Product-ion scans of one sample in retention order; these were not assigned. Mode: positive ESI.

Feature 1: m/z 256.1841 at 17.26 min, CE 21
-----
• [256.184,999]
• [194.009,44]
• [125.107,8]
-----

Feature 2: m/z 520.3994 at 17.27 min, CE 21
-----
• [102.128,999]
• [433.533,517]
• [82.897,479]
• [120.040,464]
• [258.090,440]
• [227.958,418]
• [169.183,397]
• [133.086,392]
• [394.909,377]
• [200.844,357]
-----

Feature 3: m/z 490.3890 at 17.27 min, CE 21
-----
• [100.112,999]
• [378.189,569]
• [434.252,494]
• [90.883,463]
• [359.926,446]
• [426.299,444]
-----

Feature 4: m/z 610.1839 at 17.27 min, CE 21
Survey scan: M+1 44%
-----
• [610.183,999]
• [355.070,786]
• [537.536,209]
• [138.092,113]
• [406.126,111]
• [272.035,107]
• [127.041,100]
• [216.158,98]
• [74.909,94]
-----

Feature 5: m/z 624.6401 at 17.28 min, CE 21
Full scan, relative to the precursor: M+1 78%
-----
• [88.112,999]
• [624.632,505]
• [565.568,335]
• [295.102,125]
• [537.533,115]
• [299.305,91]
• [379.947,80]
• [138.876,78]
• [200.877,77]
• [327.338,77]
-----

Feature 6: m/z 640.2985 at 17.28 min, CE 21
-----
• [102.128,999]
• [202.066,325]
• [177.863,165]
• [103.131,157]
• [363.091,151]
• [283.064,144]
-----

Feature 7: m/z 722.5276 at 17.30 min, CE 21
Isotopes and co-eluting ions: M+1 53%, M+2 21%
-----
• [722.526,999]
• [607.391,345]
• [663.453,307]
• [551.327,262]
• [495.265,107]
• [242.769,28]
• [691.757,27]
• [346.110,26]
• [191.121,26]
• [263.246,26]
-----

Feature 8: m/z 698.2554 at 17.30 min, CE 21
-----
• [698.255,999]
• [295.103,605]
• [221.084,512]
• [369.122,408]
• [102.128,358]
• [225.043,281]
• [299.062,273]
• [200.096,226]
• [139.004,225]
• [176.979,225]
-----

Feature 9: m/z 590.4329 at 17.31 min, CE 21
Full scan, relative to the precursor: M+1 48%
-----
• [102.128,999]
• [590.433,238]
• [292.959,138]
• [464.092,132]
• [305.136,128]
• [202.004,123]
• [334.025,123]
• [342.849,122]
• [114.010,119]
• [319.229,112]
-----

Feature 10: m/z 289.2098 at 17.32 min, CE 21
-----
• [88.112,999]
• [236.175,128]
• [117.050,126]
• [257.095,110]
• [224.791,108]
• [127.859,108]
-----

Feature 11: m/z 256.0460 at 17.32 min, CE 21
-----
• [256.046,999]
• [194.009,753]
• [125.108,82]
• [88.076,81]
-----

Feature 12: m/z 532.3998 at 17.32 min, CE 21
-----
• [142.123,999]
• [99.937,269]
• [69.660,256]
• [62.507,252]
• [59.207,248]
• [100.614,235]
• [442.577,235]
• [64.978,231]
• [80.210,230]
• [289.642,228]
-----

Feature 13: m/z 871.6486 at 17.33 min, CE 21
-----
• [209.201,999]
• [209.190,155]
• [596.230,124]
• [659.914,122]
• [423.043,117]
• [586.126,111]
• [128.848,107]
• [498.325,105]
• [155.158,103]
• [251.867,103]
-----

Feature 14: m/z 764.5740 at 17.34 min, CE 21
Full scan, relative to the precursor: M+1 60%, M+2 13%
-----
• [102.128,999]
• [764.574,364]
-----

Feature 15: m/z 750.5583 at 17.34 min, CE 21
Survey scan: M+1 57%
-----
• [88.112,999]
• [750.558,590]
-----

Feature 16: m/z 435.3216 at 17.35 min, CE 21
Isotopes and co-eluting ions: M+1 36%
-----
• [435.326,999]
• [408.183,433]
• [81.033,408]
• [64.977,379]
• [53.046,378]
• [388.689,353]
-----

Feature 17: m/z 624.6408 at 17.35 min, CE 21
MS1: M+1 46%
-----
• [88.112,999]
• [513.256,433]
• [202.090,275]
• [569.320,186]
• [279.821,169]
• [261.038,168]
• [119.099,165]
• [218.050,157]
• [97.974,154]
• [121.049,145]
-----

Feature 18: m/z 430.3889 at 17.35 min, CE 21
-----
• [158.964,999]
• [60.081,162]
• [64.978,152]
• [311.293,60]
• [430.388,59]
• [177.220,54]
• [152.197,50]
• [300.261,50]
• [363.182,46]
-----

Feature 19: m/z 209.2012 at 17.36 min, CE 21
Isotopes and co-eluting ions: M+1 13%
-----
• [209.201,999]
• [149.023,43]
• [167.034,8]
-----

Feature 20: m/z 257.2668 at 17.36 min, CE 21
-----
• [257.267,999]
• [195.012,27]
• [194.009,14]
• [80.893,8]
• [88.017,8]
-----

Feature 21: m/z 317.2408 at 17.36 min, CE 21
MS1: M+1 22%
-----
• [102.128,999]
• [55.994,127]
• [115.139,120]
• [299.163,119]
• [191.106,110]
• [78.944,107]
• [285.865,102]
• [70.077,100]
-----

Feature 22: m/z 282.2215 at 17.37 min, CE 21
-----
• [282.222,999]
• [203.087,224]
• [110.959,55]
• [210.147,52]
• [238.888,50]
• [105.912,47]
• [51.906,46]
-----

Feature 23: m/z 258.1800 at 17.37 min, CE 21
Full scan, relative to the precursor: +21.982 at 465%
-----
• [258.179,999]
• [196.005,56]
• [138.926,39]
• [151.895,35]
-----

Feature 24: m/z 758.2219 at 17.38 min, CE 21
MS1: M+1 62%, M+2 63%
-----
• [299.062,999]
• [359.029,769]
• [281.051,684]
• [416.037,661]
• [149.045,455]
• [415.033,448]
• [356.069,439]
• [429.088,431]
• [300.061,430]
• [430.089,426]
-----

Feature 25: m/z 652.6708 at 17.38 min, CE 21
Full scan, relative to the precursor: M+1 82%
-----
• [88.112,999]
• [652.670,349]
• [90.307,84]
• [116.455,81]
• [193.305,80]
• [209.741,80]
• [71.333,76]
• [89.726,75]
• [78.566,72]
-----

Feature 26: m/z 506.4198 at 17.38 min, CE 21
-----
• [116.107,999]
• [88.112,503]
• [473.159,499]
• [473.554,495]
• [102.128,478]
• [371.163,468]
• [124.849,435]
• [189.234,412]
• [297.145,411]
• [374.850,404]
-----

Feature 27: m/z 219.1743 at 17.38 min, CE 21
-----
• [219.174,999]
• [177.091,34]
• [177.809,24]
• [140.913,22]
• [197.209,22]
• [173.126,21]
• [155.930,20]
-----

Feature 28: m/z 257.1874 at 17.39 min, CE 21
-----
• [257.188,999]
• [195.012,30]
• [194.010,13]
• [196.006,13]
• [57.900,9]
• [88.076,9]
-----

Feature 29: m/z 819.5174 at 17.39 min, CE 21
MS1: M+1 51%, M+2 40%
-----
• [156.174,999]
• [396.725,610]
• [94.022,605]
• [230.767,546]
-----

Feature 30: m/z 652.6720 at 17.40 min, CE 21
-----
• [88.112,999]
• [414.179,169]
• [332.386,167]
• [506.975,164]
• [155.183,153]
-----

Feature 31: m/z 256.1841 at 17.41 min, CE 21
-----
• [256.184,999]
• [194.009,45]
• [125.107,7]
• [88.076,5]
-----

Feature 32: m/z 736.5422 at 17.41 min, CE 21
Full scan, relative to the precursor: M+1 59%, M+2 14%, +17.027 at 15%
-----
• [736.543,999]
• [607.391,142]
• [663.453,123]
• [551.328,112]
• [495.267,41]
• [397.205,32]
• [122.074,31]
• [157.188,27]
-----

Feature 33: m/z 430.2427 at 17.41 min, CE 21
-----
• [158.964,999]
• [430.242,629]
• [60.081,191]
• [64.978,104]
• [98.984,86]
• [71.911,76]
• [52.022,76]
• [307.260,72]
• [247.236,72]
• [220.898,70]
-----

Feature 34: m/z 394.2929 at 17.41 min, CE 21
-----
• [209.118,999]
• [394.299,597]
• [151.028,462]
• [149.023,415]
• [298.067,367]
• [301.257,355]
• [229.265,334]
-----

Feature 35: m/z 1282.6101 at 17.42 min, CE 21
-----
• [395.451,999]
• [141.852,858]
• [971.098,817]
• [845.260,798]
-----

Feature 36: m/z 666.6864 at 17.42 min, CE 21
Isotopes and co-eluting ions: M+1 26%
-----
• [102.128,999]
• [666.687,193]
• [565.565,115]
• [610.397,79]
• [510.173,63]
• [649.706,60]
• [497.278,59]
• [202.997,54]
• [485.083,53]
• [257.953,50]
-----

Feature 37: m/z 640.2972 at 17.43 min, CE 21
-----
• [102.128,999]
• [605.744,184]
• [282.965,165]
• [227.119,151]
-----

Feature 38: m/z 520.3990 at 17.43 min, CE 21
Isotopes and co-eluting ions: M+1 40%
-----
• [102.128,999]
• [178.148,569]
• [236.085,565]
• [102.007,484]
• [307.996,480]
-----

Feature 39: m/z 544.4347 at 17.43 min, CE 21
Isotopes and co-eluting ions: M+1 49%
-----
• [227.084,999]
• [158.964,899]
• [189.932,834]
• [149.984,827]
• [475.841,799]
• [241.728,774]
• [154.159,761]
• [145.014,730]
• [331.130,714]
• [140.101,693]
-----

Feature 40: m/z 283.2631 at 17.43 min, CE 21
-----
• [283.263,999]
• [89.060,78]
• [108.128,60]
• [267.728,57]
• [84.947,54]
-----

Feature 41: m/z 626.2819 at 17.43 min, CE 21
-----
• [88.112,999]
• [439.984,203]
• [449.390,182]
• [295.988,182]
• [142.924,181]
• [201.099,159]
-----

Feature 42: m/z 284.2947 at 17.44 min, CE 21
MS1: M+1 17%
-----
• [284.295,999]
• [284.057,12]
-----

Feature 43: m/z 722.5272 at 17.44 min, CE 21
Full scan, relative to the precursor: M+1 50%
-----
• [722.527,999]
• [663.454,295]
• [607.389,289]
• [551.328,175]
• [495.266,103]
• [412.771,26]
• [466.443,24]
• [492.444,24]
• [85.970,23]
• [530.512,22]
-----

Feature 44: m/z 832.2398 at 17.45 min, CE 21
-----
• [832.237,999]
• [355.069,594]
• [203.085,381]
• [299.062,156]
• [281.051,139]
• [170.154,137]
• [239.096,117]
• [302.781,97]
• [698.331,91]
• [344.049,88]
-----

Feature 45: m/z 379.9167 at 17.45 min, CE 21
-----
• [107.967,999]
• [221.018,563]
• [205.302,519]
• [191.548,488]
• [150.588,479]
• [160.651,464]
• [57.765,456]
• [233.677,441]
• [109.708,434]
• [81.773,423]
-----

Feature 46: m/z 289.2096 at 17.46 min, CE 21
-----
• [88.112,999]
• [201.070,125]
• [264.166,118]
• [128.959,95]
-----

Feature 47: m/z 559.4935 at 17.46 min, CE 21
-----
• [517.447,999]
• [296.306,804]
• [229.083,704]
• [475.399,617]
• [196.023,607]
• [452.922,564]
• [158.091,537]
• [441.094,535]
-----

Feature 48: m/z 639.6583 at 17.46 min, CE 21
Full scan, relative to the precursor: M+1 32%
-----
• [102.128,999]
• [103.131,264]
• [538.536,205]
• [639.659,202]
• [419.237,194]
• [299.308,163]
• [140.128,132]
-----

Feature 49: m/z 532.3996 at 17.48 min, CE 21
-----
• [142.123,999]
• [377.386,241]
• [338.549,211]
• [211.552,209]
• [61.376,202]
• [148.540,193]
• [85.425,186]
• [163.777,186]
-----

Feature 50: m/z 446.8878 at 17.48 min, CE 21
-----
• [174.938,999]
• [56.903,434]
• [351.765,406]
• [360.028,404]
• [424.355,402]
• [132.112,398]
• [142.912,377]
• [397.126,371]
• [101.002,356]
-----

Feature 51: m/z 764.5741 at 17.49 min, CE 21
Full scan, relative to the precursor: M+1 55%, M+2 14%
-----
• [102.128,999]
• [764.574,380]
-----

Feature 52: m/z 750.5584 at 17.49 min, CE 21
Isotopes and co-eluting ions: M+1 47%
-----
• [88.112,999]
• [750.558,593]
-----

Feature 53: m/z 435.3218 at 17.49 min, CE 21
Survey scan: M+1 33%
-----
• [435.324,999]
• [50.975,251]
• [157.145,213]
• [75.049,206]
• [151.104,196]
-----

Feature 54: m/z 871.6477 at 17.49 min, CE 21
-----
• [209.201,999]
• [724.025,153]
• [387.381,145]
• [658.360,130]
• [437.875,112]
-----

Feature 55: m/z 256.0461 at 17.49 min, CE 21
-----
• [256.046,999]
• [194.009,640]
• [125.107,68]
-----

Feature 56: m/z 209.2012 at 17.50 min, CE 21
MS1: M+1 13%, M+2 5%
-----
• [209.201,999]
• [149.023,41]
• [167.034,9]
-----

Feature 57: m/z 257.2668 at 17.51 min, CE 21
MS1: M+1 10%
-----
• [257.267,999]
• [195.012,24]
• [196.005,17]
• [51.956,10]
• [104.991,9]
• [246.087,8]
• [77.010,8]
-----

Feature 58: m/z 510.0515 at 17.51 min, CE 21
-----
• [102.128,999]
• [421.970,831]
• [116.932,809]
• [369.350,794]
• [409.953,785]
• [510.052,779]
-----

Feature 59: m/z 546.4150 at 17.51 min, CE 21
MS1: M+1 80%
-----
• [156.138,999]
• [239.063,329]
• [103.117,324]
• [90.899,294]
• [420.405,294]
• [411.895,278]
• [129.885,264]
• [279.923,261]
• [189.979,255]
-----

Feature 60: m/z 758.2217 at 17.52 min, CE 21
-----
• [758.221,999]
• [299.062,347]
• [429.088,151]
• [415.036,149]
• [281.052,147]
• [359.028,119]
• [503.107,110]
• [355.069,107]
• [341.018,89]
• [221.084,73]
-----

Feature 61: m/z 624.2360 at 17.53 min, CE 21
-----
• [88.112,999]
• [565.566,259]
• [624.236,245]
• [164.868,106]
• [295.103,95]
• [221.085,88]
• [504.254,86]
• [89.888,83]
• [109.992,79]
• [282.279,75]
-----

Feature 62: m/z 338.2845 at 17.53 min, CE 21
-----
• [338.286,999]
• [256.263,836]
• [321.315,159]
• [109.101,60]
• [303.304,58]
-----

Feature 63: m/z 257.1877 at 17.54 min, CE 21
-----
• [257.188,999]
• [195.013,39]
• [94.986,10]
• [87.026,9]
• [130.941,9]
• [111.965,9]
-----

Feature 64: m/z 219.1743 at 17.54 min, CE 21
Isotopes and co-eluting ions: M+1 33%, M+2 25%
-----
• [219.174,999]
• [212.974,22]
• [210.937,20]
• [59.951,17]
-----

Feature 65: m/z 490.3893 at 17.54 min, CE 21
-----
• [100.112,999]
• [102.128,469]
• [397.685,445]
• [167.178,369]
• [434.255,364]
• [378.190,359]
• [53.921,324]
-----

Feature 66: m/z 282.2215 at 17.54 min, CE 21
-----
• [282.221,999]
• [205.175,40]
• [98.084,39]
• [72.947,38]
• [151.995,38]
• [246.907,36]
• [121.985,35]
-----

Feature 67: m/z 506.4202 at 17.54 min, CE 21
-----
• [116.107,999]
• [436.776,646]
• [436.919,636]
• [418.929,621]
• [303.150,611]
• [58.072,531]
-----

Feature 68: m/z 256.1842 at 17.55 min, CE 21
-----
• [256.184,999]
• [194.009,38]
• [125.107,6]
-----

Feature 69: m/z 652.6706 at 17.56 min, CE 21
-----
• [88.112,999]
• [652.674,382]
• [565.567,100]
• [593.603,81]
• [184.004,78]
• [463.715,73]
• [329.063,71]
• [88.904,68]
• [143.152,66]
-----

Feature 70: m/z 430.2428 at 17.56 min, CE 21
-----
• [158.964,999]
• [430.243,790]
• [60.081,188]
• [64.978,162]
• [87.070,79]
• [148.984,78]
• [178.895,71]
-----

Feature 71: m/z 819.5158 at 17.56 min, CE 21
-----
• [156.174,999]
• [596.768,579]
• [417.422,574]
• [190.911,573]
• [662.956,542]
• [337.843,519]
• [151.029,490]
-----

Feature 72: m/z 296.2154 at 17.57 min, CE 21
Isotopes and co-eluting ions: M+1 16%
-----
• [296.215,999]
• [207.186,468]
• [125.107,224]
-----

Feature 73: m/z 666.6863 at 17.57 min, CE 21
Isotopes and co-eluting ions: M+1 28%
-----
• [102.128,999]
• [666.687,266]
• [565.566,210]
• [306.167,73]
• [103.125,72]
• [75.913,67]
• [392.820,66]
• [89.940,64]
• [294.884,63]
• [126.842,63]
-----

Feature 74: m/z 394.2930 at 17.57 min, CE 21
-----
• [209.117,999]
• [150.027,590]
• [394.297,503]
• [149.024,463]
• [151.028,423]
• [71.085,378]
• [116.027,359]
• [57.046,352]
• [111.866,341]
• [226.870,341]
-----

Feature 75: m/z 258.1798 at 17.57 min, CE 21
-----
• [258.179,999]
• [196.006,121]
• [84.081,32]
• [242.228,31]
-----

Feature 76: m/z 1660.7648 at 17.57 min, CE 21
-----
• [176.008,999]
• [660.355,937]
• [1242.070,916]
• [593.061,900]
• [182.887,881]
• [291.718,869]
• [708.666,842]
• [187.272,764]
-----

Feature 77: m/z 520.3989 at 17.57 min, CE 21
-----
• [91.911,999]
• [242.088,980]
• [249.142,949]
• [203.037,889]
• [80.033,835]
-----

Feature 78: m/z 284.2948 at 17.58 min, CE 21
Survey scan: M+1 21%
-----
• [284.295,999]
• [88.076,5]
-----

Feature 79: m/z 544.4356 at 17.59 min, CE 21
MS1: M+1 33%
-----
• [227.084,999]
• [414.767,594]
• [160.930,578]
• [287.683,576]
• [144.876,564]
• [168.958,555]
• [502.241,546]
• [103.130,522]
• [401.122,518]
• [64.977,506]
-----

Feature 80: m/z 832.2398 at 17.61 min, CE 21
-----
• [832.237,999]
• [355.070,491]
• [221.085,144]
• [299.062,99]
• [359.029,91]
• [415.034,90]
• [239.094,87]
• [253.254,83]
• [281.052,79]
• [149.045,75]
-----

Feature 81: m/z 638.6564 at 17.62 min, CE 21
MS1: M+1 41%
-----
• [102.128,999]
• [103.131,269]
• [72.062,118]
• [190.096,117]
-----

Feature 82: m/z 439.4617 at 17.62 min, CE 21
-----
• [426.087,999]
• [385.357,985]
• [133.086,983]
• [352.227,962]
• [51.904,961]
• [233.050,898]
• [216.182,896]
-----

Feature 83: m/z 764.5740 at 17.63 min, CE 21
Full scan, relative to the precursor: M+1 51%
-----
• [102.128,999]
• [764.574,358]
-----

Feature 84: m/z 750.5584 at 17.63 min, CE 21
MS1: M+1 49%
-----
• [88.112,999]
• [750.558,519]
-----

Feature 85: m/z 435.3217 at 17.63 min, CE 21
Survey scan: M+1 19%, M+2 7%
-----
• [435.325,999]
• [222.021,302]
• [292.008,270]
• [63.906,267]
• [276.230,257]
• [400.889,255]
• [365.090,247]
• [378.217,235]
• [374.772,230]
• [328.246,218]
-----

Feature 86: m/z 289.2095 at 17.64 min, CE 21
-----
• [88.112,999]
• [275.177,99]
• [223.258,99]
• [82.117,81]
• [142.166,81]
• [54.966,79]
-----

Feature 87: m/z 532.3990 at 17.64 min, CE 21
-----
• [142.123,999]
• [248.224,204]
• [398.169,200]
• [175.199,189]
• [70.987,186]
• [102.058,180]
• [178.097,175]
• [77.870,174]
• [518.044,172]
-----

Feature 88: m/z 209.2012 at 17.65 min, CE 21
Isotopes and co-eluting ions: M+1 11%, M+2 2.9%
-----
• [209.201,999]
• [149.023,44]
• [167.034,7]
-----

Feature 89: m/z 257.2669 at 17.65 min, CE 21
-----
• [257.267,999]
• [195.013,40]
• [196.005,16]
• [228.828,10]
• [85.900,9]
• [175.113,9]
• [59.933,8]
-----

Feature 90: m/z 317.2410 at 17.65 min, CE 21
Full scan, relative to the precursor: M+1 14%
-----
• [102.128,999]
• [206.829,89]
• [145.118,86]
• [118.155,86]
-----

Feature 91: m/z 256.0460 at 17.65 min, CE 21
-----
• [256.046,999]
• [194.009,680]
• [125.107,124]
• [88.076,82]
-----

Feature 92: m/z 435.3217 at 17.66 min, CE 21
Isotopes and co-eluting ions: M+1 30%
-----
• [202.090,999]
• [104.043,665]
• [149.024,569]
• [85.897,556]
• [104.051,540]
• [392.153,484]
• [289.715,478]
-----

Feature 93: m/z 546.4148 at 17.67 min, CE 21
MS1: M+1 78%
-----
• [156.138,999]
• [452.163,359]
• [444.826,346]
-----

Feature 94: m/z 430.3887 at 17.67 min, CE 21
-----
• [158.964,999]
• [60.081,152]
• [430.390,106]
• [64.977,87]
• [342.015,78]
• [133.105,66]
• [75.010,57]
• [69.882,57]
-----

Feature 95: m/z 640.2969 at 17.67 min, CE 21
-----
• [102.128,999]
• [120.991,193]
• [192.859,183]
• [138.058,174]
• [91.920,173]
• [165.900,164]
• [421.213,160]
-----

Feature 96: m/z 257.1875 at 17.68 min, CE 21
-----
• [257.188,999]
• [195.012,30]
• [125.107,11]
• [118.927,10]
• [94.897,10]
• [54.067,9]
-----

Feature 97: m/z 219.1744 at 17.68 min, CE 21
-----
• [219.174,999]
• [177.091,26]
• [126.169,21]
• [181.066,21]
-----

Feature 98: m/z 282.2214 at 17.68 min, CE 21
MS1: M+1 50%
-----
• [282.222,999]
• [56.900,48]
• [96.853,39]
• [81.975,39]
• [74.058,35]
-----

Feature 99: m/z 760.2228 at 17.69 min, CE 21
-----
• [184.074,999]
• [299.063,481]
• [304.158,358]
• [625.017,345]
• [567.483,342]
• [300.065,342]
• [250.287,342]
• [413.257,341]
• [149.128,334]
• [402.329,322]
-----

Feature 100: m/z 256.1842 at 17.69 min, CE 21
-----
• [256.184,999]
• [194.009,43]
• [125.107,7]
-----

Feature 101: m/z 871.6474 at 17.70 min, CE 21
-----
• [209.201,999]
• [257.874,129]
• [406.035,120]
• [100.009,118]
• [779.525,118]
• [438.017,116]
• [389.690,111]
• [491.469,108]
• [148.969,106]
• [188.192,106]
-----

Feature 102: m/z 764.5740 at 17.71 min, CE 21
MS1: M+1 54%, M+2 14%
-----
• [102.128,999]
• [103.131,237]
• [173.101,147]
• [545.017,139]
• [229.977,139]
• [143.986,133]
• [574.943,123]
• [427.667,122]
• [597.025,120]
• [644.910,120]
-----

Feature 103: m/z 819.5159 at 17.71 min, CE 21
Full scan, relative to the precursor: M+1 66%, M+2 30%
-----
• [156.175,999]
• [145.948,542]
• [319.312,534]
• [251.165,500]
• [803.097,483]
• [531.401,477]
• [197.769,468]
• [154.160,456]
• [724.476,445]
-----

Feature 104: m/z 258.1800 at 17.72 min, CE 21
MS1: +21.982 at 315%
-----
• [258.179,999]
• [196.005,102]
• [198.185,46]
• [163.031,39]
• [157.071,37]
• [120.028,36]
• [103.918,32]
-----

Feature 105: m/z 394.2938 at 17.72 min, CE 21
-----
• [209.117,999]
• [394.299,867]
• [377.194,709]
• [201.828,676]
• [64.007,645]
• [81.971,638]
• [269.861,583]
• [162.010,551]
-----

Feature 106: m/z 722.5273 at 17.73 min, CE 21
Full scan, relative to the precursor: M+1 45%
-----
• [722.526,999]
• [663.453,282]
• [607.391,270]
• [551.329,199]
• [495.264,86]
• [126.136,24]
• [119.054,23]
• [207.005,22]
• [184.193,22]
• [260.881,21]
-----

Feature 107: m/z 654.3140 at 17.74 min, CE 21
-----
• [88.112,999]
• [196.948,169]
• [242.752,153]
-----

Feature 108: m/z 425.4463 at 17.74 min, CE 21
-----
• [217.123,999]
• [388.339,903]
• [247.087,902]
• [356.827,871]
• [204.764,850]
-----

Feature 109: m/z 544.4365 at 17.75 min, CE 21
-----
• [227.084,999]
• [60.084,795]
• [248.843,758]
• [223.197,741]
• [87.005,736]
• [144.176,663]
• [83.866,663]
• [264.327,641]
• [84.088,626]
-----

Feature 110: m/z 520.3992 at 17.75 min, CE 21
-----
• [102.128,999]
• [437.360,648]
• [442.154,604]
• [354.291,599]
• [388.119,535]
• [82.885,529]
-----

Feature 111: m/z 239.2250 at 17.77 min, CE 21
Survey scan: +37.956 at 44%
-----
• [102.128,999]
• [239.225,62]
• [235.272,62]
• [95.994,57]
• [128.083,55]
-----

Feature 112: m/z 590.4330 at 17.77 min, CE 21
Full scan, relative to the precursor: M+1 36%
-----
• [102.128,999]
• [590.430,363]
• [409.985,141]
• [105.995,124]
• [171.107,120]
-----

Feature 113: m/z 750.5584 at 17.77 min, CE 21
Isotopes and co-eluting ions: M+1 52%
-----
• [88.112,999]
• [750.558,619]
-----

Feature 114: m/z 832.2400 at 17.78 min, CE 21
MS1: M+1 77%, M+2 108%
-----
• [832.238,999]
• [355.071,492]
• [299.062,167]
• [281.051,121]
• [221.084,110]
• [429.086,84]
• [415.037,77]
• [204.846,72]
• [289.967,69]
• [150.911,66]
-----

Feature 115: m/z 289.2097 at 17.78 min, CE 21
-----
• [88.112,999]
• [54.939,171]
• [103.125,143]
-----

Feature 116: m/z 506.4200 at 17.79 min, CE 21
-----
• [102.128,999]
• [116.107,841]
• [82.994,744]
• [270.126,726]
• [367.937,717]
• [222.104,663]
• [245.043,660]
• [278.824,576]
-----

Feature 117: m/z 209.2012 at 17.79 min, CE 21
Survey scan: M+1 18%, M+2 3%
-----
• [209.201,999]
• [149.023,40]
• [167.034,7]
-----

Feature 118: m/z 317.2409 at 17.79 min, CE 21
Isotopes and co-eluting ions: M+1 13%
-----
• [102.128,999]
• [243.809,103]
• [126.954,90]
• [235.205,78]
• [172.863,77]
• [86.009,73]
-----

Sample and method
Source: Homo sapiens; human cytomegalovirus
Mass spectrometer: Thermo Orbitrap Exploris 240
Preparation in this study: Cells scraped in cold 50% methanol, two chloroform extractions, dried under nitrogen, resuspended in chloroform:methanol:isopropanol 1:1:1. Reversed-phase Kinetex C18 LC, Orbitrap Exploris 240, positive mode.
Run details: material: cultured primary fibroblast cells; treatment: HCMV infection with vehicle (water); strain: primary human foreskin fibroblasts (HFF); time: 72 hours post infection; method: positive mode, reversed phase C18
Study: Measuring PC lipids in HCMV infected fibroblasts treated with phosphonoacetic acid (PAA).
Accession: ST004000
